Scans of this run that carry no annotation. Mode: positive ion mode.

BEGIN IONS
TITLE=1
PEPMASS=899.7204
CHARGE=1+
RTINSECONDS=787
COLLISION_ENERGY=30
184.075 999
223.811 721
491.925 834
716.736 764
END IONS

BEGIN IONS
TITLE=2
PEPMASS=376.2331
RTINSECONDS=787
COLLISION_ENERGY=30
99.044 983
111.044 977
157.945 943
254.230 874
262.130 999
END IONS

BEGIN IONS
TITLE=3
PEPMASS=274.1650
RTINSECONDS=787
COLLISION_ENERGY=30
58.917 755
70.908 595
133.829 581
211.132 574
239.127 999
250.919 565
257.140 560
END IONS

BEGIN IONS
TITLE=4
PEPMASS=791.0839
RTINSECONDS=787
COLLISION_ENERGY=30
86.096 58
114.960 31
184.073 999
185.077 372
186.078 319
187.081 104
762.537 29
END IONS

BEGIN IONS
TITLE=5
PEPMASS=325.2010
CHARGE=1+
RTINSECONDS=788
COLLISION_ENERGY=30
112.823 977
141.574 907
144.498 899
222.346 999
END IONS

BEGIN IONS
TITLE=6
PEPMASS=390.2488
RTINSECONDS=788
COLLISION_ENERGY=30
56.365 185
70.916 153
72.701 159
130.756 186
149.024 999
198.543 220
228.310 189
END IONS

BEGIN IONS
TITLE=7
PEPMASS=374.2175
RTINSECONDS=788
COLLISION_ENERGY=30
51.707 867
60.396 818
69.648 971
77.179 897
78.740 899
110.186 839
144.827 884
239.957 999
END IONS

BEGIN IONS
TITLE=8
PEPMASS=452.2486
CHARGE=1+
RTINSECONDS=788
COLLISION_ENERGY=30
52.429 999
72.816 921
75.043 933
101.225 851
120.259 874
154.335 961
293.412 990
391.951 896
END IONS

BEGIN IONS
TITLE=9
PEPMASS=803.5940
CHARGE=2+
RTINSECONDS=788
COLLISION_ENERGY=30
184.073 999
185.076 110
186.078 86
210.336 61
327.726 64
504.344 95
637.518 79
808.574 72
820.584 121
1149.574 84
1397.078 66
END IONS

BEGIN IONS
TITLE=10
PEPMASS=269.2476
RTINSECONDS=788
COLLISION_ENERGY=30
61.489 927
68.783 905
82.776 999
88.908 977
90.670 979
106.802 965
117.795 892
173.635 977
END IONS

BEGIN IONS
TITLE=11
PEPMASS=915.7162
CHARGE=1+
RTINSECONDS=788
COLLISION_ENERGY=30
96.762 105
107.395 129
144.356 104
184.073 999
237.582 99
285.505 109
490.439 110
END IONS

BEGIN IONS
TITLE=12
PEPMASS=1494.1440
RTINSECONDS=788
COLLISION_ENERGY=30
160.935 78
184.073 999
185.077 107
327.054 84
926.825 75
1160.916 87
1445.374 99
1461.855 78
END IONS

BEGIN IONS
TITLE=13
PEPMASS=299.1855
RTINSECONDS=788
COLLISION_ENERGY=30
95.335 999
186.611 923
227.951 898
END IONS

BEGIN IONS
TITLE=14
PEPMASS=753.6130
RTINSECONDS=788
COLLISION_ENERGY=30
120.966 156
164.008 373
184.073 999
262.227 122
279.737 123
590.522 299
612.501 265
613.519 175
END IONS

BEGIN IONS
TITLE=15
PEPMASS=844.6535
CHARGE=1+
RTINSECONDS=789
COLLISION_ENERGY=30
111.999 51
184.073 999
185.077 219
186.078 71
423.714 52
663.531 165
END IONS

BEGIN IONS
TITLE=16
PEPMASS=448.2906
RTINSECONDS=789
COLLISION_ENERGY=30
58.966 784
79.422 914
102.499 999
169.671 905
174.733 929
178.104 810
END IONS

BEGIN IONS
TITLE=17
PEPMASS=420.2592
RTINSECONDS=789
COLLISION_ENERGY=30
79.988 911
140.584 879
152.008 919
229.107 923
237.365 999
END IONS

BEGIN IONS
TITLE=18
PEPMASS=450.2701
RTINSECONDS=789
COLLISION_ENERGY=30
69.261 999
71.455 852
132.866 988
333.977 999
END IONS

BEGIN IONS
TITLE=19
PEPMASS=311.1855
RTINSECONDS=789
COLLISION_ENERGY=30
53.275 787
63.361 864
65.497 999
74.625 866
278.452 988
END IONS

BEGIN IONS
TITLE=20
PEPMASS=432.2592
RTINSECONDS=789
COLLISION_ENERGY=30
97.064 771
199.069 739
211.819 999
214.757 763
330.977 950
351.660 799
END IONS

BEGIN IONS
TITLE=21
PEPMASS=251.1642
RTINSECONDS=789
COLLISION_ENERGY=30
64.913 924
123.876 779
136.095 943
150.852 877
237.760 999
END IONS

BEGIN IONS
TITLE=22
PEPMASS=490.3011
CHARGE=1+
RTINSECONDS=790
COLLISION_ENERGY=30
103.982 999
244.137 994
396.317 856
445.919 847
END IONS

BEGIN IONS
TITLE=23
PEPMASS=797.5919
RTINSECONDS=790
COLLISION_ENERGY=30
86.096 36
184.073 999
END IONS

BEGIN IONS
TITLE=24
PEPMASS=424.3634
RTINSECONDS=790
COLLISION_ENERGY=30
117.370 898
149.696 868
163.147 857
255.542 999
END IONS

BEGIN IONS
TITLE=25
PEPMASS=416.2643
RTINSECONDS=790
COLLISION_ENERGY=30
58.650 849
66.278 919
174.031 926
292.454 999
372.777 866
END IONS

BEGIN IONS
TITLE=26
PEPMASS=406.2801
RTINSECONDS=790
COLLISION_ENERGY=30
65.553 813
92.153 756
112.559 724
117.064 999
210.210 768
238.566 823
265.008 711
END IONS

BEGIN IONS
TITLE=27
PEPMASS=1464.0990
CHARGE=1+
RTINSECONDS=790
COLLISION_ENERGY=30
177.182 96
184.073 999
317.964 102
453.940 85
835.102 103
1235.075 108
END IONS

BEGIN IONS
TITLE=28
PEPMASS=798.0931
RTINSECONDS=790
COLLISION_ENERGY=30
86.096 31
184.073 999
END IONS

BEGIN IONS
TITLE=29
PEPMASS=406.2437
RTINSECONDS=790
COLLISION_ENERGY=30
81.502 843
101.510 999
124.237 804
END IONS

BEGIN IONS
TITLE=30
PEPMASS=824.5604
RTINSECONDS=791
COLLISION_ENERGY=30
125.000 20
184.073 999
185.077 54
END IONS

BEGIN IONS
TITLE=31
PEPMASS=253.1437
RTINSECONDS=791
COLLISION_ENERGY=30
55.572 999
127.568 980
201.547 966
END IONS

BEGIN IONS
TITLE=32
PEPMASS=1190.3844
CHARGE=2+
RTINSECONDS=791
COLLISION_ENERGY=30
164.455 52
184.073 999
199.153 58
504.347 216
604.541 58
625.517 103
626.523 96
697.837 56
711.618 64
749.505 102
750.517 96
778.981 61
786.603 112
808.582 192
809.577 135
END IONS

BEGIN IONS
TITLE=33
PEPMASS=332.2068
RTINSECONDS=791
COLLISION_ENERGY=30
50.792 999
82.975 797
125.191 946
END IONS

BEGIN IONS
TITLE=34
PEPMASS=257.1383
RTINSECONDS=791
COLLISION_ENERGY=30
52.496 828
61.607 927
89.484 998
92.003 970
101.603 927
251.741 999
END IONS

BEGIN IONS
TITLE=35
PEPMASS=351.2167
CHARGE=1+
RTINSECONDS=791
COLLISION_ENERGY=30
56.950 825
94.951 999
96.996 945
217.785 941
231.998 929
349.251 893
END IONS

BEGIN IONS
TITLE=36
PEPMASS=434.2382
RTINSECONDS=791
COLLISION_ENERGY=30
92.939 865
323.110 999
349.696 989
401.802 977
END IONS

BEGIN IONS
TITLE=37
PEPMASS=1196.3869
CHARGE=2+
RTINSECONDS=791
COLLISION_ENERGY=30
174.178 166
181.628 168
184.073 999
504.346 269
645.856 173
820.576 190
826.633 184
1168.974 171
1237.601 180
1437.025 175
2308.585 194
END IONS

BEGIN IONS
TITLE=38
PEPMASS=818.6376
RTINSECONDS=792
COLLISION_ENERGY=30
114.281 49
184.073 999
397.159 59
760.584 105
END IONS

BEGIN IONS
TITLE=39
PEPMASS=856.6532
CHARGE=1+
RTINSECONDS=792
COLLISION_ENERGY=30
184.073 999
318.563 118
330.542 110
END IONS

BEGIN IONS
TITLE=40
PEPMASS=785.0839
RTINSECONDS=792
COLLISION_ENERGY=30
86.096 33
146.981 53
184.073 999
END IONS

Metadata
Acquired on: Thermo Orbitrap ID-X Tribrid
Sample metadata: method: positive mode lipidomics, C18; run type: pooled QC; chromatography: Reversed phase; Thermo Accucore Vanquish C18+ UHPLC (100 x 2.1mm, 1.5um); material: Worms
Dataset: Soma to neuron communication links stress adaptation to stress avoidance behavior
